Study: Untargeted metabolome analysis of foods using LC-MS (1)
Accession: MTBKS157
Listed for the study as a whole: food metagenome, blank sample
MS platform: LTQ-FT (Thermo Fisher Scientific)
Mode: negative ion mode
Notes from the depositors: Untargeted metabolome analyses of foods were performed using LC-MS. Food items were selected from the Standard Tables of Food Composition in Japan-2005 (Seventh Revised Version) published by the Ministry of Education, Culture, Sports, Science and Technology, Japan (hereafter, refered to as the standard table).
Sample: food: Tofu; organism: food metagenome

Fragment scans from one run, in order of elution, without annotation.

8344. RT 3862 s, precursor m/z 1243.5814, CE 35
60-100%: 967.4357 1201.4951
25-60%: 968.5162 995.5099 1009.3525 1013.5283 1093.4333 1202.5391
5-25%: 809.5336 851.4486 863.4598 871.5820 907.4447 923.4530 924.5182 925.5311 949.4420 959.4803 977.5037 996.6190 1010.3448 1014.4434 1031.5554 1037.4504 1051.2289 1055.3599 1056.4180 1094.6987

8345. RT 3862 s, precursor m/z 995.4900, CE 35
60-100%: 833.3840
5-25%: 653.5673 671.4519 713.3429 815.6959 921.8835
0-5%: 670.0525

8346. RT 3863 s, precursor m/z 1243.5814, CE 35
60-100%: 968.4998 1010.3721 1202.5872
25-60%: 967.6703 996.5063 1014.5530 1056.3662 1094.4951
5-25%: 864.5751 872.5251 908.4817 924.4080 925.5396 950.4976 960.3230 969.4498 978.5261 997.5831 1009.2289 1011.3468 1013.7732 1015.5399 1032.6473 1038.5059 1093.5292 1184.4664 1201.9807 1203.5977

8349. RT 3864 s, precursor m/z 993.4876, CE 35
60-100%: 833.5092
25-60%: 671.6036
5-25%: 537.1791 652.9359 761.5421 815.6521 840.2932 877.7588 914.2626 940.9694 953.8325 959.5679 977.6194
0-5%: 795.7588

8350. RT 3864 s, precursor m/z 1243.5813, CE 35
60-100%: 968.5129 1202.6030
25-60%: 967.6028 969.3910 996.5183 1010.3926 1014.5874 1094.4808 1203.5369
5-25%: 852.4166 864.5459 872.5691 882.5045 908.4225 924.4990 950.3176 960.5830 978.6265 997.5533 1009.6265 1011.5157 1015.5811 1032.5508 1038.5337 1056.4612 1074.4058 1093.6051 1095.4860

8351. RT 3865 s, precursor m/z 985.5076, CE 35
60-100%: 881.6904 943.5994
25-60%: 734.3544 880.5106 942.3711 966.5793 967.5396
5-25%: 447.2911 459.3248 479.7289 526.3898 527.8159 615.2747 616.4159 617.3977 735.4711 777.4839 860.6653 924.7438 925.7205
0-5%: 457.4965 717.6374 796.6394 819.9072

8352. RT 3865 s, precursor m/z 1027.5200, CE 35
60-100%: 983.4172
25-60%: 981.5360
5-25%: 569.5385 701.6955 731.6332 937.8629 1009.6520
0-5%: 829.4241

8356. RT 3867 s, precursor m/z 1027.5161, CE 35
60-100%: 983.5142
25-60%: 981.5396
5-25%: 965.0789 1009.5721
0-5%: 639.3004 911.9333

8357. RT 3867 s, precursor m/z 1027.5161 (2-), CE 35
60-100%: 1988.7052
25-60%: 1975.6534
5-25%: 982.7499 984.5320

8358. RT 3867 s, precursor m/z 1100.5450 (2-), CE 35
60-100%: 1082.5275
5-25%: 942.6925 957.2476 986.2655 1010.6056

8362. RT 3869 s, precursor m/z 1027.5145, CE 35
60-100%: 981.5352 983.5886
25-60%: 893.7933 911.8926 924.2114 942.4441 959.6390 967.7383 984.6055 1009.3811
5-25%: 730.3905 907.5535

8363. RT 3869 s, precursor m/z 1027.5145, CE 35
60-100%: 982.6895 984.3551
5-25%: 387.9334 992.5725 1010.4451

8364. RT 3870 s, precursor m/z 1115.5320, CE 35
60-100%: 1097.5092
5-25%: 547.6263 1003.8707 1011.4517 1039.5039 1079.4148
0-5%: 993.7119

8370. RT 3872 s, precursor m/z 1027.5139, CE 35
60-100%: 984.6996
25-60%: 948.4352 982.7090 1008.4611 1012.0908
5-25%: 1009.5100

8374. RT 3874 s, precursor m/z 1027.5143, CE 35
60-100%: 955.3674 983.2566 1011.3894
25-60%: 911.3204 969.5999 983.9487 984.7653 985.5078 993.4985

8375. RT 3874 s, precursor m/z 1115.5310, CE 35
60-100%: 1097.6199
25-60%: 1039.4180 1077.7781 1079.3563
5-25%: 461.4793 547.4207 756.2308 785.1867 923.5219 928.5009 941.7775 956.9945 1000.5310 1054.1011 1071.1138 1093.8306 1096.8887
0-5%: 836.5870

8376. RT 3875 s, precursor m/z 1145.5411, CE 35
60-100%: 1056.6750
25-60%: 958.6709 1025.4464 1109.0968 1126.6697
5-25%: 626.2626 694.2625 819.2006 957.6138 1000.5673 1075.0867 1082.7881 1127.6245

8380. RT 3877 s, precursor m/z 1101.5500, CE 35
60-100%: 1011.5588
25-60%: 974.8774 1010.6512 1025.4077 1082.5007 1083.6248
5-25%: 554.1915 777.5977 913.3153 925.6943 941.8718 955.9630 957.7273 975.7496 1009.6154 1027.9889 1043.5840 1053.3629 1057.1415 1063.2859 1081.8351
0-5%: 537.6296 987.6023

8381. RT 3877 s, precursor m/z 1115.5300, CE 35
60-100%: 1097.5117
25-60%: 547.4536 973.5663
5-25%: 636.3380 755.9618 859.5007 1000.8250 1026.2202 1057.7769 1071.0337
0-5%: 975.5095 1039.9557

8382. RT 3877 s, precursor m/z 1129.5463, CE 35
60-100%: 925.6018 942.5588 1110.5824
25-60%: 803.9161 907.4872 941.6288 962.3302 1040.2665 1055.6270 1066.5970 1075.7678 1085.6503 1111.4243
5-25%: 644.9529 669.8046 739.2485 823.7487 829.4291 832.3011 971.4338 979.0114 996.5087 997.5924 1042.6012 1043.7891 1047.6309 1073.6421 1090.8394

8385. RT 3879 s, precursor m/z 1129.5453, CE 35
60-100%: 925.5754 941.4333 943.4805 1041.5271
25-60%: 532.4359 644.5867 714.8154 783.6691 1043.1853 1085.5129 1111.9711
5-25%: 555.2252 801.5342 803.9238 948.6344 965.8495 968.0538 996.7065 1000.4731 1015.4512 1027.3918 1049.8136 1071.0721 1084.4309 1094.2965

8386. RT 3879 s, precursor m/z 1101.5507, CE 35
60-100%: 1012.4874
25-60%: 559.5188 1011.3501 1084.5095
5-25%: 633.6216 770.5695 939.4391 954.4005 958.8582 975.7014 976.5626 986.4294 988.8933 989.8143 994.4889 1022.4788 1058.5061 1083.7900
0-5%: 987.8408

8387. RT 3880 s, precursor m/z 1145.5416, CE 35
60-100%: 1109.4078
5-25%: 521.2029 536.2172 555.6602 848.7683 942.5188 1013.8030 1085.4561 1107.5277 1125.9431 1126.9637
0-5%: 1132.9257

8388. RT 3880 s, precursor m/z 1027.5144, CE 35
60-100%: 715.4805
25-60%: 957.1858 969.3496 983.4340 991.6266 1011.5667
5-25%: 879.7188

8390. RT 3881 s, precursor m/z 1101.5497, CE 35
60-100%: 1011.4453
25-60%: 1009.7529 1010.5332 1083.2794
5-25%: 535.3906 943.3859 947.5330 957.7098 971.2308 975.5579 999.5442 1038.8865 1084.1785
0-5%: 708.4806 925.4531 958.7551 1015.8425

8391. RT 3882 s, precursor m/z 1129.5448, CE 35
60-100%: 942.6425 1040.6560
25-60%: 644.5868 941.9187 943.5881 979.4508 1055.5332 1111.1985
5-25%: 643.5629 645.5516 714.3622 802.6719 803.7922 830.9525 925.6398 967.9119 968.6892 976.5527 978.5598 996.6084 997.7225 1028.6454 1041.5850 1042.3483
0-5%: 1070.6006

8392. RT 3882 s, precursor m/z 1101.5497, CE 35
60-100%: 1011.7373 1012.4351
25-60%: 767.3429 940.4867 975.6187 986.4191 1001.5839 1039.2184 1048.5205 1057.7363 1084.6460
5-25%: 634.3630 903.4879 926.2493 941.5094 944.7234 980.4694 1009.4746 1058.5308 1066.4078
0-5%: 885.1152

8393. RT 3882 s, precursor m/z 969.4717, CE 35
60-100%: 909.4240 951.4699
25-60%: 465.2204 585.5469 625.4461 937.4348
5-25%: 452.5030 467.3804 483.7581 484.4089 485.3901 495.2635 553.5490 599.5959 609.4460 638.4999 651.4762 655.3917 671.5330 673.6005 835.9130 906.6252 911.8519 923.7557 949.4975

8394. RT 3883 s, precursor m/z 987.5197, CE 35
60-100%: 924.7610
5-25%: 616.3607 631.6090 643.3020 717.6959 720.2821 722.6026 735.7004 843.6790 855.3726 857.8616 925.7334 943.5554 954.5304 955.1455 969.5696
0-5%: 555.5232 648.8049 737.3771 751.8464

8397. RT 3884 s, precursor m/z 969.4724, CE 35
60-100%: 573.6935 715.4628 909.7985 949.6876
25-60%: 485.4183 495.6055 583.5850 823.8352 950.6357 951.6863
5-25%: 471.5179 537.3391 933.5385 957.5623
